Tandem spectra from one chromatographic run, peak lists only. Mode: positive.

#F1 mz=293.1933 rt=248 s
(72.0825,306)
(175.0616,111)
(194.0865,144)
(202.1279,131)
(212.0949,392)
(230.1062,980)
(231.1101,144)
(248.1170,999)
(249.1216,114)
(257.1150,186)

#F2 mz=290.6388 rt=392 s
(86.0981,229)
(104.1075,485)
(112.9915,255)
(124.9986,253)
(136.9319,208)
(154.9429,234)
(180.9570,218)
(184.0730,999)
(198.9691,286)
(216.9777,355)

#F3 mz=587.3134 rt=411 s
(86.0979,63)
(104.1076,489)
(146.9819,160)
(184.0731,115)
(367.1945,131)
(503.1865,97)
(531.2484,999)
(532.2509,172)
(550.3289,130)
(587.3148,111)

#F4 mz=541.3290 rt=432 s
(86.0977,64)
(104.1081,445)
(146.9817,99)
(184.0732,64)
(339.2842,159)
(475.2082,51)
(485.2632,999)
(486.2689,186)
(504.3461,115)
(541.3254,126)

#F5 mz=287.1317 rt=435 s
(97.9655,103)
(115.9769,129)
(123.0120,74)
(133.9870,103)
(137.0274,125)
(155.0376,185)
(167.0367,73)
(185.0427,73)
(203.0604,71)
(287.1320,999)

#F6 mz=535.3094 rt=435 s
(287.1317,999)
(288.1342,163)
(289.1299,23)
(305.1419,744)
(306.1454,196)
(307.1427,25)
(473.2646,20)

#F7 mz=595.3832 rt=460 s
(104.1082,31)
(184.0707,61)
(491.2559,46)
(509.2633,55)
(595.3828,999)

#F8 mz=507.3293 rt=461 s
(184.0771,58)
(336.3235,57)
(367.3192,100)
(368.3287,49)
(507.3303,999)

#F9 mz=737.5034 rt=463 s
(184.0734,496)
(359.2138,54)
(435.1258,57)
(735.4383,68)
(737.5079,999)

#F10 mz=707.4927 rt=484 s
(177.1117,8)
(184.0726,93)
(185.0779,11)
(367.1871,9)
(367.2834,153)
(368.2823,23)
(707.4927,999)

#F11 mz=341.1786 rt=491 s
(148.0038,52)
(184.0381,56)
(189.0438,68)
(223.0672,47)
(229.0721,47)
(241.0737,43)
(283.2632,480)
(284.2598,63)
(324.3659,63)
(341.1788,999)

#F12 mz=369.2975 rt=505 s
(132.1023,51)
(311.1837,61)
(311.2945,358)
(312.3010,82)
(329.2037,65)
(367.1946,168)
(369.2973,999)

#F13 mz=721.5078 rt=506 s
(184.0731,168)
(185.0771,40)
(538.4940,24)
(541.3259,26)
(721.5071,999)

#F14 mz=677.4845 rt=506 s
(104.1084,15)
(133.0863,13)
(184.0732,189)
(185.0826,11)
(677.4818,999)

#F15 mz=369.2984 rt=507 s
(151.0457,54)
(255.0919,62)
(267.0930,50)
(309.2772,82)
(311.2943,999)
(312.2967,149)
(367.1950,806)
(369.2982,739)

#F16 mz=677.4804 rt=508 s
(184.0725,418)
(231.1395,34)
(350.2578,333)
(350.7594,112)
(351.2253,64)
(351.2570,46)
(353.2676,101)
(367.1940,54)
(387.2389,34)
(677.4819,999)

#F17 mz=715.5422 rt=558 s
(146.9821,55)
(184.0731,999)
(185.0771,62)
(510.4915,32)
(532.4709,265)
(533.4721,144)
(534.4700,42)
(656.4639,250)
(657.4669,114)
(715.5353,223)

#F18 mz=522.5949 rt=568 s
(520.5832,140)
(522.5980,999)

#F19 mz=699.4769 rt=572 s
(184.0737,526)
(367.3228,66)
(699.4762,999)

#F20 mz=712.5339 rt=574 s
(184.0744,89)
(532.4723,13)
(550.4756,12)
(712.5330,999)

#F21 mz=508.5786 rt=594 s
(242.2827,38)
(506.5619,37)
(508.5820,999)

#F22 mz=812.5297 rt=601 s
(125.0009,26)
(184.0732,999)
(185.0755,73)
(341.3061,29)
(627.5343,54)
(628.5344,42)
(671.5049,206)
(672.5091,131)
(673.5081,26)
(810.6016,24)

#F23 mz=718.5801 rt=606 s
(184.0731,999)
(264.2659,63)
(282.2793,116)
(300.2886,95)
(318.3002,66)
(538.5197,305)
(539.5243,125)
(556.5294,168)
(557.5310,77)
(718.5759,61)

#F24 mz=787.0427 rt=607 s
(184.0730,999)
(185.0754,59)
(605.5461,37)
(643.4719,32)
(784.4926,25)
(785.5261,41)
(787.0389,240)

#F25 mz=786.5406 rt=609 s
(184.0734,999)
(185.0768,56)
(605.5493,21)
(643.4695,23)
(786.5397,344)

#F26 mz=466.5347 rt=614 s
(125.0004,62)
(140.9843,38)
(154.9958,34)
(169.0154,44)
(176.9881,36)
(184.0729,176)
(466.5348,999)

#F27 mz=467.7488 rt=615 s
(86.0963,226)
(153.9926,209)
(163.0173,355)
(184.0727,999)
(193.0210,199)
(209.0147,204)
(212.0133,187)
(242.2815,197)
(332.1035,231)

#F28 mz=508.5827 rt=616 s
(506.5655,72)
(508.5791,999)

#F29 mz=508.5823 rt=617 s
(184.0706,33)
(256.3055,38)
(492.5457,29)
(506.5643,46)
(508.5809,999)

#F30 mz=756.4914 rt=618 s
(184.0729,999)
(185.0769,111)
(475.2869,25)
(733.4865,37)
(753.5152,29)
(754.5306,22)
(756.4915,844)

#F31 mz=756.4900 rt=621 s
(184.0738,999)
(185.0744,54)
(753.5293,51)
(754.5323,22)
(754.5826,25)
(756.4920,358)

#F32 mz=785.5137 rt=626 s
(184.0726,999)
(185.0772,72)
(785.5139,385)

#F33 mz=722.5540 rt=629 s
(184.0737,999)
(185.0752,154)
(719.5682,38)
(722.5560,552)

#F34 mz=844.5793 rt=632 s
(117.0897,24)
(184.0739,115)
(233.1775,21)
(505.3353,32)
(563.3755,33)
(621.4121,26)
(679.4646,33)
(795.5389,27)
(842.5906,21)
(844.5813,999)

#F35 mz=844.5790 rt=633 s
(117.0916,15)
(157.1053,21)
(175.1348,24)
(184.0734,137)
(186.1250,14)
(447.2952,27)
(505.3302,23)
(563.3754,23)
(621.4232,29)
(844.5814,999)

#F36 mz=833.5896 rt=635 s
(117.0923,132)
(184.0735,999)
(233.1741,88)
(331.2079,104)
(389.2479,159)
(447.2992,116)
(505.3339,168)
(563.3805,128)
(679.4485,95)
(737.4929,88)

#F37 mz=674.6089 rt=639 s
(181.1584,160)
(184.0726,999)
(278.2414,130)
(290.2496,272)
(291.2509,75)
(308.2590,233)
(309.2653,93)
(639.5862,85)
(656.5991,111)
(657.5949,91)

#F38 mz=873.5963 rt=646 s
(184.0697,64)
(186.1192,24)
(447.3050,19)
(505.3315,34)
(563.3680,27)
(621.4165,30)
(622.4278,18)
(679.4525,20)
(738.5023,18)
(873.6037,999)

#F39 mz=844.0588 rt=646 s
(87.0431,19)
(184.0742,59)
(417.2489,34)
(475.2874,45)
(533.3277,39)
(591.3761,29)
(649.4078,19)
(821.0529,24)
(841.5754,39)
(844.0574,999)

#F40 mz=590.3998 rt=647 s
(310.3090,77)
(380.2515,83)
(532.4698,292)
(533.4734,157)
(587.5475,224)
(590.3947,999)

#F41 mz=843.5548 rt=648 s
(184.0701,70)
(200.1177,26)
(475.2913,31)
(532.4706,37)
(534.3350,20)
(591.3713,27)
(649.4171,22)
(707.4574,21)
(820.5568,19)
(843.5557,999)

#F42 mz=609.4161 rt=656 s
(280.2670,51)
(297.2918,42)
(313.1973,43)
(342.2173,43)
(494.5712,46)
(525.8427,41)
(563.3801,52)
(607.5250,87)
(609.4119,999)

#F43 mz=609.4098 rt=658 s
(389.2545,53)
(494.5661,59)
(609.4096,999)

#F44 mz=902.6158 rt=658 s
(146.9836,36)
(244.1639,24)
(305.9797,38)
(389.2587,27)
(621.4163,43)
(679.4703,25)
(737.5012,30)
(795.5457,35)
(872.5676,22)
(902.6238,999)

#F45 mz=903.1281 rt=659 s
(115.0762,24)
(157.1219,26)
(175.1348,26)
(215.1457,37)
(305.9769,31)
(389.2475,22)
(621.4146,36)
(679.4618,29)
(901.5982,80)
(903.1233,999)

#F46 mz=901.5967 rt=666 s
(87.0470,29)
(305.9843,23)
(533.3246,36)
(591.3701,30)
(649.4105,57)
(707.4464,27)
(766.5034,21)
(823.5510,26)
(899.6163,27)
(901.5969,999)

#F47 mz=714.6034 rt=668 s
(184.0750,105)
(696.6047,40)
(711.4295,160)
(712.4307,95)
(714.5998,999)

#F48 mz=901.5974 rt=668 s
(157.1231,23)
(417.2416,35)
(475.2837,28)
(533.3273,44)
(649.4102,17)
(707.4577,27)
(765.5042,24)
(881.5931,30)
(899.6298,21)
(901.5972,999)

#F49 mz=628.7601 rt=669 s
(622.4149,50)
(625.4772,45)
(628.7583,999)

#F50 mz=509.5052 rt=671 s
(253.2638,161)
(254.2480,970)
(255.2513,212)
(271.2754,269)
(281.2949,102)
(282.2776,999)
(283.2848,266)
(299.3065,334)
(300.3093,116)
(507.3319,166)

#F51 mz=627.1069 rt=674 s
(313.1952,82)
(409.2656,95)
(409.7655,87)
(447.2876,113)
(542.0105,85)
(623.0357,137)
(624.0333,999)
(624.3672,165)
(625.0375,151)
(625.2985,110)

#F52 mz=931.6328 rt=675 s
(175.1324,23)
(417.2519,49)
(475.2956,29)
(563.3823,35)
(649.3911,21)
(707.4533,23)
(928.6445,23)
(929.1392,25)
(931.6361,999)

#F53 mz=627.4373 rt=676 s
(389.2509,204)
(438.2881,184)
(496.3267,199)
(541.9991,146)
(621.4174,152)
(624.0317,999)
(624.3870,270)
(625.0311,283)
(625.3147,154)
(625.4108,169)

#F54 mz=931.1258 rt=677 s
(99.0826,23)
(417.2446,19)
(533.3251,32)
(591.3699,30)
(649.4133,27)
(707.4517,20)
(765.5028,34)
(823.5292,26)
(928.6411,32)
(931.1175,999)

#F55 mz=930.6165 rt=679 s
(200.1207,27)
(305.9723,22)
(341.1961,22)
(475.2886,43)
(591.3740,27)
(649.4061,28)
(707.4586,32)
(928.1292,24)
(928.6544,36)
(930.6172,999)

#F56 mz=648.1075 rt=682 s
(264.2697,73)
(282.2826,55)
(409.2690,47)
(648.1075,999)

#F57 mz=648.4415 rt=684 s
(175.1342,23)
(264.2684,55)
(409.2567,21)
(438.2857,24)
(447.2933,25)
(467.3087,22)
(648.4393,999)

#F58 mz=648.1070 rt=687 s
(264.2704,62)
(313.1967,17)
(371.2454,18)
(447.2937,22)
(467.3090,21)
(563.3764,25)
(621.4240,24)
(632.0890,18)
(632.4243,27)
(648.1044,999)

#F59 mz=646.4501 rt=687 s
(264.2675,999)
(389.2522,701)
(438.2911,606)
(447.2956,642)
(467.3126,630)
(563.3791,660)
(621.4174,589)
(632.0916,701)
(632.4317,636)
(632.7482,886)

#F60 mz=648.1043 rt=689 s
(264.2671,43)
(265.2730,22)
(282.2844,15)
(380.2472,18)
(380.7468,16)
(447.2935,16)
(467.3097,16)
(496.3288,22)
(632.0901,25)
(648.1036,999)

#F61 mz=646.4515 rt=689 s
(264.2664,999)
(389.2530,771)
(447.2921,804)
(467.3109,533)
(505.3322,676)
(510.3256,500)
(533.3351,619)
(563.3705,514)
(632.0892,899)
(632.4246,771)

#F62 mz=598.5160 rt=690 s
(595.3810,43)
(598.5171,999)

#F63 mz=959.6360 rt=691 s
(475.2861,26)
(533.3270,40)
(649.4156,27)
(707.4531,27)
(939.6240,25)
(957.1650,34)
(959.6414,999)

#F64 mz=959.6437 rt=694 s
(649.4108,46)
(765.5009,67)
(959.6360,999)

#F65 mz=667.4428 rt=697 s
(666.7735,589)
(667.1051,609)
(667.4510,999)
(667.7883,855)

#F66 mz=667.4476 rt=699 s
(359.2065,26)
(380.2549,27)
(389.2466,25)
(438.2843,34)
(606.5534,40)
(621.4165,26)
(651.7623,43)
(667.4507,999)

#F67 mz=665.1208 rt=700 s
(136.0600,798)
(186.1230,574)
(481.3074,790)
(494.5704,999)
(496.3289,641)
(533.3300,858)
(606.5422,798)
(651.4260,649)
(662.4983,597)
(663.4524,611)

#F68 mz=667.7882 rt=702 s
(351.2340,17)
(409.2640,31)
(481.3052,21)
(496.8224,18)
(505.3332,21)
(651.4289,28)
(651.7784,42)
(652.1064,17)
(652.4332,18)
(667.7859,999)

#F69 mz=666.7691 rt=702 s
(423.2685,24)
(447.2907,26)
(467.3095,26)
(481.8049,25)
(533.3205,23)
(563.3782,26)
(651.4251,33)
(651.7675,32)
(652.0997,55)
(666.7692,999)

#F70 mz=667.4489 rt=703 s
(342.7173,18)
(409.2655,21)
(438.2927,18)
(447.2956,21)
(481.3041,15)
(496.3260,17)
(505.3319,15)
(651.4300,23)
(651.7708,26)
(667.4493,999)

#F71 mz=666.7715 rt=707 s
(439.2039,73)
(447.2869,73)
(495.2642,179)
(496.2723,131)
(551.3300,82)
(607.3896,81)
(608.4025,69)
(652.1046,80)
(663.4590,67)
(666.7703,999)

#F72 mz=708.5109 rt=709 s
(439.2054,122)
(495.2650,608)
(496.2661,199)
(551.3293,823)
(552.3304,400)
(607.3930,985)
(608.3964,488)
(663.4534,999)
(664.4576,449)
(665.4579,125)

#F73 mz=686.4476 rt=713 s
(176.0655,20)
(423.7618,20)
(475.2881,26)
(481.8091,26)
(533.3349,20)
(670.7868,31)
(671.1189,63)
(671.4488,21)
(683.4481,35)
(686.4487,999)

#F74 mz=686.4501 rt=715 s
(417.2426,24)
(423.2657,25)
(475.2870,25)
(620.5710,32)
(649.4096,24)
(670.7850,44)
(671.4489,31)
(671.7786,23)
(683.4308,26)
(686.4506,999)

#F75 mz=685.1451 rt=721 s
(135.0065,760)
(380.2489,535)
(389.2293,591)
(438.2888,654)
(452.2846,556)
(496.3278,844)
(652.0966,612)
(671.1154,999)
(683.4428,739)

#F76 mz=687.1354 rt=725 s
(176.0648,19)
(313.2033,18)
(351.2252,15)
(409.2616,18)
(438.2827,18)
(467.3070,26)
(621.4305,19)
(670.7783,17)
(685.4285,55)
(687.1354,999)

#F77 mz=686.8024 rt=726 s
(117.0858,22)
(157.1251,22)
(380.2504,22)
(389.2533,21)
(467.3120,28)
(505.3390,22)
(563.3737,22)
(615.4982,24)
(683.4257,25)
(686.7980,999)

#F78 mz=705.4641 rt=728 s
(481.3046,38)
(686.7961,58)
(687.1436,45)
(690.1230,76)
(690.4567,94)
(690.7985,69)
(705.4631,999)

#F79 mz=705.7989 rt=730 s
(452.2854,30)
(475.2862,46)
(481.3129,31)
(533.3217,40)
(652.5723,33)
(686.7997,28)
(690.1395,36)
(690.4614,51)
(690.8040,85)
(705.7993,999)

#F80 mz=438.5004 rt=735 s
(135.0033,100)
(162.0494,53)
(438.5014,999)

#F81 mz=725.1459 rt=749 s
(292.8673,40)
(394.2490,35)
(660.5908,71)
(706.1449,72)
(709.8151,66)
(710.1436,36)
(725.1472,999)

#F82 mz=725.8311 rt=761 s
(135.0024,47)
(438.2847,46)
(725.8302,999)

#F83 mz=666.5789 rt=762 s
(158.9641,20)
(162.0529,20)
(311.2976,20)
(664.4612,24)
(666.5787,999)

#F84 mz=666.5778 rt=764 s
(158.9642,18)
(176.0656,14)
(226.9510,15)
(311.3003,21)
(663.4577,15)
(666.5798,999)

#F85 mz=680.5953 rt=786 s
(184.0720,77)
(226.9523,21)
(677.4174,25)
(678.4307,18)
(680.5960,999)

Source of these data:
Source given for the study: food metagenome
Instrument: maXis
Material: Smelt_raw
Setting: solid material, frozen
Method: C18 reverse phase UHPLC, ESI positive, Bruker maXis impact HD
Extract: ethanol-water (19:1)
Study: GFOP - Food - Beverage - Data set 1
Keywords: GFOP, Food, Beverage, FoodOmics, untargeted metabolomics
